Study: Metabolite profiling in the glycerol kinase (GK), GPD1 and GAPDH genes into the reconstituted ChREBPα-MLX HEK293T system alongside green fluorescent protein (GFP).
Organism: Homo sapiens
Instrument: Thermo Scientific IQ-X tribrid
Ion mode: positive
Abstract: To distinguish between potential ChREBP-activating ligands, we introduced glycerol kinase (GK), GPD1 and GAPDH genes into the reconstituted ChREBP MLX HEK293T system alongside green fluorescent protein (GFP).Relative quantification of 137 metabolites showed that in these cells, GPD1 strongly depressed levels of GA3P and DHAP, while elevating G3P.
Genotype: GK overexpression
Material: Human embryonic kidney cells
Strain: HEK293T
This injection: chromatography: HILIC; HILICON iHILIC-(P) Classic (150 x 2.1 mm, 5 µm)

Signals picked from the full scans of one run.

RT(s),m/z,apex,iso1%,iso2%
924,162.113,6.0e4,-,-
924,129.066,5.9e4,-,-
924,147.077,4.7e4,-,-
926,104.107,2.1e5,6,-
939,208.170,1.4e5,-,-
941,218.187,3.6e4,-,-
942,125.071,8.3e4,-,-
942,84.081,4.4e4,-,-
942,200.184,3.5e4,-,-
944,306.265,4.6e4,20,-
946,147.113,4.7e4,-,-
946,226.144,4.5e4,-,-
947,128.954,3.4e5,-,-
947,168.946,7.8e4,-,-
947,234.918,5.3e4,-,-
947,290.885,4.7e4,-,-
955,146.981,5.0e4,-,-
957,144.982,1.1e5,-,-
957,100.112,6.8e4,-,-
957,168.066,4.3e4,-,-
959,124.087,8.6e4,-,-
960,268.105,2.2e5,-,-
962,117.066,3.7e4,-,-
963,102.128,2.0e5,-,-
963,81.045,5.4e4,-,-
967,171.149,6.1e5,-,-
968,72.081,6.0e4,-,-
970,123.055,4.4e5,-,-
970,279.094,6.3e4,-,-
972,199.181,3.0e5,-,-
972,212.165,9.6e4,15,-
973,266.056,1.0e5,9,-
973,198.209,5.6e4,-,-
973,308.092,5.0e4,-,-
978,132.077,4.5e5,-,-
978,128.954,2.6e5,-,-
978,168.946,4.6e4,-,-
980,70.065,3.6e4,-,-
986,74.060,6.3e4,-,-
988,128.071,1.5e5,-,-
